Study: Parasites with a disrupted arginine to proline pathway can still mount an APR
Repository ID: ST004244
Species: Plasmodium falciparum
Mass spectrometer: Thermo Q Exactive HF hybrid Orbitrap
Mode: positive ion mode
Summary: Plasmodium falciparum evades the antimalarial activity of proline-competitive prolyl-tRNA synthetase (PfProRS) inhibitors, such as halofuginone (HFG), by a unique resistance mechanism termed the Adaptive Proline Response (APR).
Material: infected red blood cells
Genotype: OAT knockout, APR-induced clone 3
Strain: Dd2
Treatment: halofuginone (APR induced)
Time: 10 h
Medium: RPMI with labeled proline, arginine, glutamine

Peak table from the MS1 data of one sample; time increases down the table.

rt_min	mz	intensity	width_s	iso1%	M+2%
8.89	262.165	4.8e5	4	-	-
8.89	186.981	6.7e5	4	-	-
8.89	104.107	3.9e5	3	-	-
8.89	100.076	2.9e6	2	-	-
8.90	130.159	7.5e5	6	-	-
8.90	125.986	1.6e6	2	-	-
8.91	158.027	1.7e6	5	-	-
8.91	118.065	5.7e5	11	-	-
8.91	141.000	5.6e5	3	-	-
8.92	100.076	2.8e6	2	-	-
8.93	74.096	3.3e6	8	-	-
8.93	102.128	9.4e5	2	-	-
8.93	172.133	7.0e5	4	-	-
8.93	74.096	3.1e6	1	-	-
8.93	118.086	1.7e6	5	-	-
8.93	128.019	4.7e5	8	5	-
8.93	146.980	1.0e6	5	-	-
8.93	197.173	3.7e5	3	10	-
8.94	187.225	1.3e6	1	-	-
8.94	143.997	6.6e5	2	-	-
8.95	100.076	2.8e6	5	-	-
8.95	84.960	1.8e6	3	-	-
8.95	124.087	1.0e6	3	-	-
8.95	102.128	9.8e5	2	-	-
8.95	130.159	7.2e5	4	-	-
8.95	186.981	6.8e5	4	-	-
8.95	97.969	6.4e5	3	-	-
8.95	162.112	6.1e5	1	-	-
8.95	113.964	5.9e5	2	-	-
8.96	143.997	7.6e5	2	-	-
8.96	139.963	4.4e5	4	-	-
8.96	138.995	4.0e5	3	-	-
8.97	84.960	2.2e6	1	-	-
8.97	143.959	7.5e5	7	-	-
8.97	97.969	7.0e5	1	-	-
8.97	102.128	1.0e6	5	-	-
8.98	152.947	5.8e5	5	3	4
8.99	143.997	1.0e6	2	-	-
8.99	113.964	6.5e5	2	-	-
8.99	180.990	5.3e5	1	6	16
8.99	144.982	2.9e6	18	5	46
8.99	159.969	1.3e6	4	3	-
8.99	287.888	6.1e5	3	-	-
8.99	139.963	4.9e5	2	-	-
8.99	140.962	3.8e5	5	9	70
9.00	158.027	1.6e6	6	-	-
9.00	141.000	6.0e5	5	-	-
9.00	138.995	4.8e5	1	-	-
9.00	84.960	2.7e6	5	-	-
9.00	187.225	1.2e6	1	-	-
9.02	151.035	1.3e6	1	-	-
9.02	188.128	4.2e5	2	-	-
9.02	143.997	1.1e6	3	-	-
9.02	130.159	7.6e5	2	-	-
9.02	163.116	7.4e5	4	3	-
9.03	172.133	6.5e5	6	-	-
9.03	194.115	5.4e5	1	-	-
9.03	197.173	3.7e5	6	9	-
9.04	74.096	3.0e6	2	-	-
9.04	194.116	4.1e5	1	-	-
9.04	119.090	8.6e5	5	-	-
9.04	172.133	6.6e5	3	-	-
9.05	110.009	5.1e5	5	-	-
9.05	184.986	1.6e6	3	-	-
9.05	159.969	1.1e6	2	-	-
9.05	146.980	1.0e6	3	-	-
9.05	143.997	1.0e6	3	-	-
9.05	143.959	6.0e5	3	-	-
9.06	102.128	9.2e5	1	-	-
9.07	214.093	3.8e5	1	23	-
9.07	152.947	7.0e5	23	-	-
9.07	141.959	3.3e6	2	-	-
9.08	84.960	2.9e6	5	-	-
9.08	102.128	9.8e5	1	-	-
9.08	130.159	7.4e5	2	-	-
9.08	100.076	2.8e6	1	6	-
9.08	187.225	1.4e6	2	-	-
9.08	159.969	9.7e5	1	5	-
9.08	140.068	9.4e5	5	-	-
9.08	124.087	9.2e5	3	-	-
9.08	194.115	5.8e5	7	-	-
9.09	131.118	1.8e6	1	-	-
9.09	172.133	6.4e5	1	-	-
9.09	97.969	6.1e5	1	-	-
9.09	143.959	5.2e5	3	-	-
9.09	287.888	3.8e5	1	-	-
9.09	130.159	7.3e5	2	-	-
9.10	100.076	2.8e6	3	-	-
9.10	124.087	9.0e5	2	-	-
9.10	84.960	2.8e6	1	2	-
9.11	184.986	1.0e6	1	-	-
9.11	102.128	1.0e6	2	-	-
9.11	172.133	5.9e5	3	-	-
9.11	84.960	2.8e6	1	-	-
9.11	186.981	4.2e5	18	-	-
9.12	184.986	1.2e6	3	-	-
9.12	146.980	1.0e6	4	-	-
9.12	113.964	4.8e5	3	-	-
9.12	158.027	2.0e6	1	-	-
9.12	140.068	1.2e6	3	-	-
9.12	216.085	1.1e6	2	-	-
9.12	141.000	6.4e5	9	-	-
9.14	143.997	1.0e6	3	5	-
9.14	124.087	8.3e5	1	-	-
9.14	182.985	3.0e6	2	-	-
9.14	162.112	7.3e5	1	-	-
9.14	265.177	4.3e5	13	-	-
9.14	143.959	4.0e5	4	-	-
9.15	102.128	9.7e5	3	-	-
9.15	124.087	8.2e5	2	-	-
9.15	74.096	3.1e6	4	-	-
9.15	130.159	7.8e5	4	-	-
9.15	156.042	7.5e5	5	5	8
9.16	100.076	2.9e6	2	-	-
9.17	84.960	2.7e6	2	-	-
9.18	141.959	3.2e6	2	-	-
9.18	182.985	2.8e6	3	-	-
9.18	143.997	1.0e6	3	-	-
9.18	184.986	9.1e5	5	-	-
9.18	124.087	8.9e5	1	-	-
9.19	162.112	5.7e5	7	-	-
9.19	100.076	2.8e6	2	6	-
9.19	197.173	3.9e5	3	8	-
9.20	216.085	8.9e5	4	-	-
9.20	158.027	1.5e6	8	-	-
9.20	146.980	9.4e5	4	-	-
9.20	159.969	9.1e5	2	2	12
9.20	141.000	5.4e5	4	-	-
9.20	113.964	4.1e5	2	-	-
9.21	119.090	8.0e5	3	-	-
9.21	84.960	2.8e6	4	-	-
9.21	172.133	6.7e5	3	-	-
9.22	100.076	3.0e6	2	-	-
9.22	124.087	9.4e5	2	-	-
9.22	130.159	7.6e5	1	-	-
9.22	194.115	5.6e5	7	14	-
9.22	74.096	3.0e6	2	-	-
9.22	102.128	9.6e5	3	-	-
9.22	197.173	4.1e5	3	-	-
9.24	100.076	2.7e6	1	-	-
9.24	130.159	7.5e5	1	-	-
9.24	146.980	7.8e5	2	-	-
9.25	141.000	4.9e5	2	-	-
9.25	102.128	9.5e5	1	-	-
9.26	130.159	7.1e5	2	-	-
9.27	74.096	3.0e6	3	5	-
9.27	100.076	2.7e6	1	-	-
9.27	84.960	2.3e6	7	-	-
9.28	100.076	2.8e6	1	-	-
9.28	158.027	1.7e6	6	-	-
9.28	157.170	4.7e5	1	-	-
9.28	74.096	2.6e6	2	5	-
9.29	146.980	7.4e5	4	-	-
9.30	187.225	1.4e6	1	-	-
9.31	124.087	8.8e5	7	-	-
9.31	130.159	7.6e5	4	-	-
9.31	187.225	1.4e6	2	-	-
9.31	184.986	9.5e5	6	-	-
9.32	100.076	2.7e6	1	-	-
9.33	157.170	2.4e6	3	11	-
9.33	175.119	1.2e6	1	-	-
9.33	144.102	4.2e5	1	-	-
9.33	100.076	2.8e6	2	-	-
9.33	146.980	6.0e5	6	-	-
9.35	175.119	3.2e6	1	-	-
9.35	178.123	1.0e6	1	-	-
9.35	199.101	5.1e5	2	-	-
9.35	178.123	1.1e6	1	-	-
9.36	182.985	3.0e6	3	-	-
9.36	184.986	7.6e5	2	-	-
9.36	159.969	7.2e5	8	4	-
9.37	158.027	1.6e6	2	-	-
9.37	247.166	1.2e6	17	-	-
9.37	102.128	9.7e5	2	-	-
9.37	118.065	6.2e5	3	-	-
9.38	124.087	9.2e5	2	-	-
9.38	294.198	8.1e5	5	10	-
9.38	130.159	7.7e5	3	-	-
9.38	199.101	6.7e5	4	5	-
9.38	664.116	5.1e5	7	25	5
9.38	320.213	4.9e5	4	16	-
9.38	197.173	4.3e5	3	-	-
9.38	100.076	3.0e6	3	-	-
9.38	118.065	5.1e5	3	-	-
9.39	102.128	9.2e5	2	-	-
9.39	184.986	7.3e5	4	-	-
9.40	172.133	7.8e5	12	-	-
9.41	102.128	1.0e6	4	-	-
9.41	124.087	8.5e5	3	-	-
9.41	194.115	6.4e5	2	-	-
9.41	197.173	3.9e5	2	-	-
9.42	84.960	1.8e6	4	-	-
9.42	158.027	1.7e6	2	-	-
9.42	141.000	6.1e5	11	-	-
9.42	146.980	5.0e5	1	-	-
9.42	187.225	1.5e6	5	-	-
9.42	130.159	7.4e5	1	-	-
9.43	74.096	2.7e6	3	-	-
9.43	146.980	5.5e5	6	-	-
9.44	133.097	6.1e5	1	-	-
